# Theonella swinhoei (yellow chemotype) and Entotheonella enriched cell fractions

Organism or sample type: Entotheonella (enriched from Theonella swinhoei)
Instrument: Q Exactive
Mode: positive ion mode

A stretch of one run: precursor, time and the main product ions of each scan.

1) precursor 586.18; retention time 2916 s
123.117 = 37 / 133.086 = 53 / 149.023 = 100 / 149.132 = 36 / 157.122 = 156 / 159.138 = 35 / 175.133 = 410 / 199.169 = 42 / 227.200 = 1000 / 228.204 = 179 / 233.174 = 151 / 247.205 = 54 / 257.248 = 109 / 258.251 = 46 / 271.263 = 48 / 277.215 = 36 / 285.278 = 67 / 312.325 = 42 / 313.328 = 33 / 413.266 = 77 / 457.173 = 72 / 566.500 = 38 / 568.507 = 45

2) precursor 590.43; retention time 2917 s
175.133 = 1000 / 176.136 = 99 / 227.200 = 69 / 233.175 = 425 / 234.177 = 68 / 251.186 = 53 / 264.066 = 53 / 265.180 = 62 / 282.280 = 87 / 285.010 = 70 / 301.141 = 104 / 307.261 = 59 / 309.234 = 63 / 312.326 = 146 / 340.357 = 60 / 355.068 = 56 / 362.141 = 58 / 367.268 = 68 / 413.266 = 408 / 414.270 = 160 / 423.171 = 213 / 447.295 = 54 / 479.234 = 151 / 480.238 = 58 / 535.470 = 63 / 563.375 = 66 / 572.535 = 63 / 588.494 = 72

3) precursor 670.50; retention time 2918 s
149.023 = 1000 / 157.122 = 218 / 175.133 = 527 / 221.226 = 137 / 225.043 = 222 / 227.200 = 702 / 233.175 = 234 / 239.237 = 918 / 240.240 = 200 / 264.268 = 140 / 285.009 = 626 / 286.010 = 206 / 287.005 = 139 / 299.061 = 471 / 300.062 = 146 / 312.326 = 406 / 355.070 = 537 / 356.071 = 263 / 357.066 = 142 / 359.028 = 382 / 360.028 = 217 / 361.025 = 223 / 367.283 = 200 / 385.294 = 485 / 386.299 = 140 / 588.496 = 253 / 590.511 = 506 / 591.515 = 217

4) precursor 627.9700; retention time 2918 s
149.023 = 284 / 157.122 = 193 / 175.133 = 419 / 223.063 = 202 / 225.042 = 177 / 227.200 = 1000 / 228.204 = 124 / 233.174 = 141 / 264.268 = 130 / 278.284 = 130 / 285.009 = 419 / 286.009 = 115 / 287.008 = 78 / 299.061 = 358 / 300.061 = 111 / 301.059 = 64 / 309.279 = 65 / 340.357 = 219 / 341.360 = 113 / 355.069 = 450 / 356.070 = 189 / 357.067 = 116 / 359.028 = 235 / 360.029 = 102 / 361.025 = 64 / 413.266 = 65 / 625.464 = 262 / 626.467 = 215

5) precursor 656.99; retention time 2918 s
149.023 = 69 / 157.122 = 181 / 159.138 = 43 / 175.133 = 455 / 176.136 = 48 / 227.200 = 362 / 228.204 = 59 / 233.175 = 164 / 264.268 = 75 / 276.268 = 40 / 282.279 = 34 / 291.216 = 31 / 312.326 = 46 / 356.211 = 38 / 389.249 = 37 / 413.266 = 33 / 416.146 = 117 / 417.149 = 50 / 429.233 = 309 / 430.237 = 102 / 431.235 = 36 / 447.292 = 52 / 505.335 = 60 / 563.376 = 56 / 576.496 = 1000 / 577.499 = 388 / 578.506 = 141 / 621.416 = 66

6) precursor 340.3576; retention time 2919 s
55.055 = 8 / 57.071 = 34 / 67.055 = 6 / 69.071 = 35 / 71.086 = 30 / 74.097 = 115 / 75.100 = 5 / 81.071 = 16 / 83.086 = 28 / 95.086 = 17 / 97.065 = 6 / 97.102 = 25 / 100.076 = 6 / 107.086 = 6 / 109.102 = 9 / 111.117 = 12 / 121.101 = 6 / 340.357 = 1000

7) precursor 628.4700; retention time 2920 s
149.023 = 310 / 157.122 = 200 / 167.055 = 66 / 171.138 = 109 / 175.133 = 430 / 223.063 = 236 / 225.043 = 217 / 227.200 = 1000 / 228.204 = 178 / 233.174 = 128 / 264.268 = 165 / 276.268 = 69 / 278.284 = 250 / 285.009 = 518 / 286.009 = 138 / 287.008 = 104 / 299.061 = 410 / 300.062 = 178 / 301.059 = 95 / 309.277 = 112 / 313.274 = 64 / 355.070 = 507 / 356.070 = 228 / 357.067 = 169 / 359.028 = 295 / 360.028 = 129 / 361.027 = 75 / 626.471 = 118

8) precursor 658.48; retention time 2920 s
149.023 = 75 / 157.122 = 185 / 159.138 = 43 / 173.133 = 49 / 175.133 = 435 / 176.137 = 47 / 227.200 = 208 / 228.204 = 78 / 233.175 = 180 / 264.269 = 161 / 276.268 = 143 / 278.284 = 233 / 290.284 = 116 / 291.218 = 43 / 340.358 = 51 / 389.251 = 102 / 413.267 = 53 / 429.233 = 60 / 430.235 = 71 / 447.293 = 116 / 483.186 = 50 / 505.335 = 139 / 563.378 = 123 / 576.496 = 1000 / 577.500 = 568 / 578.506 = 228 / 579.513 = 53 / 621.418 = 123

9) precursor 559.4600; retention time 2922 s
117.091 = 134 / 149.023 = 156 / 157.122 = 37 / 175.133 = 70 / 227.200 = 1000 / 228.204 = 154

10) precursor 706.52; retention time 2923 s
149.023 = 1000 / 150.027 = 91 / 157.123 = 267 / 159.138 = 71 / 167.034 = 144 / 175.133 = 708 / 176.136 = 64 / 184.074 = 87 / 185.063 = 96 / 227.200 = 512 / 233.175 = 240 / 278.284 = 67 / 283.262 = 62 / 285.009 = 89 / 299.060 = 67 / 299.258 = 100 / 312.289 = 78 / 313.273 = 111 / 321.239 = 92 / 340.357 = 73 / 355.068 = 81 / 357.066 = 83 / 359.028 = 85 / 523.475 = 102 / 535.473 = 214 / 536.477 = 103 / 537.486 = 140 / 538.490 = 60

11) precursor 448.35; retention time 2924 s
149.023 = 1000 / 149.043 = 162 / 150.027 = 84 / 150.045 = 50 / 151.042 = 44 / 167.034 = 45 / 167.055 = 231 / 168.056 = 74 / 169.052 = 60 / 225.043 = 86 / 226.043 = 58 / 227.041 = 37 / 325.986 = 48 / 326.983 = 41 / 342.018 = 35 / 343.995 = 55 / 344.995 = 59 / 359.029 = 162 / 360.029 = 383 / 361.026 = 398 / 362.026 = 129 / 363.024 = 46

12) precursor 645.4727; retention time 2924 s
135.117 = 65 / 149.023 = 229 / 157.122 = 271 / 159.138 = 35 / 171.138 = 503 / 175.133 = 588 / 176.136 = 34 / 191.143 = 36 / 227.200 = 290 / 233.174 = 208 / 250.253 = 133 / 262.254 = 106 / 264.268 = 994 / 265.272 = 180 / 276.268 = 617 / 277.272 = 106 / 278.284 = 570 / 279.287 = 88 / 283.263 = 213 / 290.284 = 1000 / 291.287 = 200 / 309.278 = 597 / 310.281 = 95 / 340.356 = 131 / 362.138 = 34 / 413.266 = 78 / 563.381 = 33 / 621.420 = 60

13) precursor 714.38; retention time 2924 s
149.023 = 144 / 157.122 = 41 / 175.133 = 85 / 191.143 = 80 / 195.084 = 227 / 227.201 = 76 / 233.175 = 46 / 299.110 = 122 / 299.258 = 100 / 300.116 = 48 / 301.125 = 73 / 331.082 = 59 / 448.206 = 56 / 462.226 = 51 / 463.232 = 41 / 464.237 = 106 / 504.269 = 166 / 505.272 = 62 / 518.286 = 110 / 519.292 = 48 / 520.301 = 710 / 521.304 = 207 / 523.472 = 971 / 524.476 = 521 / 525.479 = 142 / 658.314 = 248 / 659.318 = 130 / 714.377 = 1000

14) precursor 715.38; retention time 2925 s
149.023 = 170 / 157.123 = 56 / 175.133 = 124 / 191.143 = 98 / 195.003 = 471 / 195.084 = 286 / 227.200 = 146 / 233.175 = 51 / 299.110 = 137 / 300.116 = 59 / 301.125 = 91 / 331.082 = 81 / 439.140 = 51 / 448.206 = 66 / 464.237 = 135 / 504.269 = 158 / 505.272 = 79 / 518.286 = 82 / 520.301 = 1000 / 521.304 = 379 / 522.302 = 92 / 523.472 = 327 / 524.476 = 443 / 525.478 = 132 / 658.315 = 244 / 659.318 = 143 / 660.315 = 68 / 715.380 = 582

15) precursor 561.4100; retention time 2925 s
117.091 = 214 / 149.023 = 68 / 157.122 = 73 / 171.099 = 45 / 173.079 = 72 / 175.133 = 124 / 227.200 = 1000 / 228.204 = 193 / 233.174 = 43 / 301.141 = 72 / 340.358 = 33 / 413.266 = 269

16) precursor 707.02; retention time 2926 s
149.023 = 1000 / 150.027 = 103 / 151.148 = 55 / 157.122 = 274 / 159.138 = 58 / 165.091 = 44 / 167.034 = 164 / 175.133 = 618 / 176.136 = 56 / 184.073 = 64 / 185.063 = 60 / 227.200 = 421 / 233.174 = 259 / 255.232 = 58 / 282.279 = 57 / 298.274 = 55 / 299.257 = 210 / 309.227 = 54 / 312.289 = 60 / 313.273 = 238 / 321.241 = 66 / 340.356 = 51 / 413.266 = 104 / 523.472 = 281 / 535.473 = 187 / 536.478 = 90 / 537.488 = 518 / 538.491 = 50

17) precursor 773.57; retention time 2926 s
175.133 = 1000 / 176.136 = 85 / 184.073 = 199 / 195.084 = 89 / 223.063 = 71 / 225.043 = 94 / 227.201 = 77 / 233.175 = 450 / 285.010 = 124 / 291.217 = 78 / 299.061 = 215 / 301.142 = 122 / 307.262 = 158 / 355.070 = 234 / 359.028 = 194 / 369.336 = 193 / 383.205 = 161 / 389.250 = 76 / 413.266 = 461 / 414.269 = 215 / 447.292 = 98 / 505.336 = 92 / 563.378 = 125 / 578.344 = 313 / 579.350 = 128 / 621.418 = 135 / 679.460 = 136 / 737.504 = 149

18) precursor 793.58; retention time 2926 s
167.034 = 1000 / 175.133 = 709 / 184.073 = 98 / 225.932 = 100 / 227.200 = 192 / 233.175 = 291 / 255.232 = 159 / 281.958 = 90 / 283.019 = 134 / 299.258 = 452 / 301.142 = 101 / 307.263 = 118 / 313.275 = 153 / 369.336 = 292 / 370.340 = 170 / 403.318 = 131 / 409.329 = 851 / 413.266 = 451 / 414.268 = 95 / 450.147 = 281 / 451.154 = 337 / 468.157 = 425 / 469.161 = 123 / 523.472 = 404 / 524.475 = 137 / 621.420 = 91 / 679.460 = 90 / 737.503 = 106

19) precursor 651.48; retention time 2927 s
157.122 = 64 / 175.133 = 151 / 233.174 = 62 / 264.268 = 1000 / 265.272 = 213 / 278.284 = 160 / 279.287 = 115 / 312.326 = 52 / 340.357 = 71 / 362.236 = 33 / 597.234 = 30 / 651.480 = 34

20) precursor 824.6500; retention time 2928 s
227.200 = 971 / 228.204 = 150 / 255.232 = 1000 / 256.235 = 177

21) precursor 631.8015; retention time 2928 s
149.023 = 64 / 157.122 = 85 / 175.133 = 194 / 227.201 = 31 / 233.175 = 81 / 264.268 = 1000 / 278.284 = 189 / 279.287 = 41 / 362.236 = 35

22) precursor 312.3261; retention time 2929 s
55.055 = 34 / 57.071 = 126 / 67.055 = 38 / 69.071 = 149 / 71.086 = 95 / 81.071 = 82 / 83.086 = 131 / 85.102 = 51 / 88.076 = 73 / 91.055 = 59 / 93.071 = 36 / 95.086 = 96 / 97.065 = 34 / 97.102 = 134 / 102.092 = 42 / 107.086 = 37 / 109.102 = 56 / 111.081 = 30 / 111.117 = 53 / 116.053 = 53 / 121.101 = 61 / 123.117 = 30 / 125.096 = 27 / 135.117 = 69 / 149.023 = 26 / 149.132 = 37 / 163.148 = 27 / 312.326 = 1000

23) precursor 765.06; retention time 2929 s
167.034 = 459 / 175.133 = 1000 / 176.136 = 115 / 184.074 = 177 / 195.084 = 242 / 227.200 = 208 / 233.175 = 376 / 252.268 = 175 / 255.232 = 147 / 270.279 = 116 / 299.258 = 121 / 307.262 = 148 / 313.274 = 152 / 315.103 = 141 / 340.357 = 207 / 393.297 = 225 / 409.328 = 146 / 413.265 = 183 / 478.217 = 206 / 523.473 = 163 / 534.281 = 317 / 535.284 = 137 / 536.296 = 188 / 551.282 = 513 / 552.285 = 260 / 553.285 = 113 / 591.546 = 137 / 674.310 = 168

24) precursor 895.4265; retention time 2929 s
72.045 = 39 / 72.082 = 32 / 87.045 = 30 / 100.076 = 156 / 195.084 = 133 / 343.173 = 113 / 358.196 = 1000 / 359.199 = 239 / 360.196 = 42 / 389.160 = 73

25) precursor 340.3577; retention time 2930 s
55.055 = 8 / 57.071 = 36 / 69.071 = 33 / 71.086 = 31 / 74.097 = 105 / 81.071 = 15 / 83.086 = 21 / 95.086 = 10 / 97.102 = 23 / 109.102 = 10 / 111.117 = 12 / 135.117 = 6 / 144.138 = 6 / 340.357 = 1000

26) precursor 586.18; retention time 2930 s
123.117 = 31 / 133.086 = 60 / 149.023 = 97 / 157.122 = 199 / 159.138 = 37 / 175.133 = 418 / 176.136 = 46 / 199.169 = 42 / 227.200 = 1000 / 228.204 = 188 / 233.175 = 112 / 257.247 = 200 / 258.251 = 45 / 271.262 = 60 / 285.278 = 100 / 301.140 = 37 / 413.266 = 48 / 457.169 = 124 / 458.171 = 35 / 459.167 = 41 / 535.473 = 34 / 568.511 = 59

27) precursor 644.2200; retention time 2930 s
133.086 = 50 / 149.023 = 91 / 157.122 = 180 / 171.138 = 125 / 175.133 = 433 / 233.175 = 161 / 250.252 = 115 / 256.263 = 42 / 264.268 = 574 / 276.268 = 317 / 278.284 = 210 / 290.284 = 1000 / 309.278 = 191 / 340.357 = 44 / 413.266 = 56

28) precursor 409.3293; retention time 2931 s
57.071 = 143 / 71.086 = 154 / 149.023 = 1000 / 150.027 = 106 / 167.034 = 48

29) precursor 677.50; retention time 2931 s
187.112 = 110 / 189.164 = 55 / 191.143 = 48 / 227.200 = 59 / 233.175 = 224 / 241.216 = 38 / 255.232 = 101 / 259.242 = 245 / 264.269 = 133 / 268.263 = 105 / 276.268 = 128 / 278.284 = 212 / 282.279 = 65 / 288.292 = 66 / 290.284 = 164 / 291.218 = 37 / 291.286 = 37 / 340.357 = 1000 / 341.360 = 88 / 375.255 = 39 / 389.241 = 37 / 393.301 = 192 / 394.304 = 36 / 447.291 = 44 / 505.335 = 60 / 563.376 = 42 / 621.420 = 54 / 675.421 = 273

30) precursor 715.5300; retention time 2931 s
149.023 = 79 / 175.133 = 65 / 195.003 = 229 / 195.084 = 253 / 227.200 = 62 / 299.110 = 130 / 300.116 = 58 / 301.126 = 90 / 331.082 = 85 / 439.139 = 49 / 448.206 = 58 / 449.210 = 37 / 462.222 = 38 / 463.229 = 45 / 464.237 = 147 / 465.240 = 43 / 504.269 = 138 / 505.272 = 81 / 518.288 = 56 / 519.290 = 45 / 520.300 = 1000 / 521.304 = 399 / 522.303 = 113 / 523.472 = 62 / 524.475 = 124 / 658.314 = 218 / 659.317 = 128 / 660.315 = 58
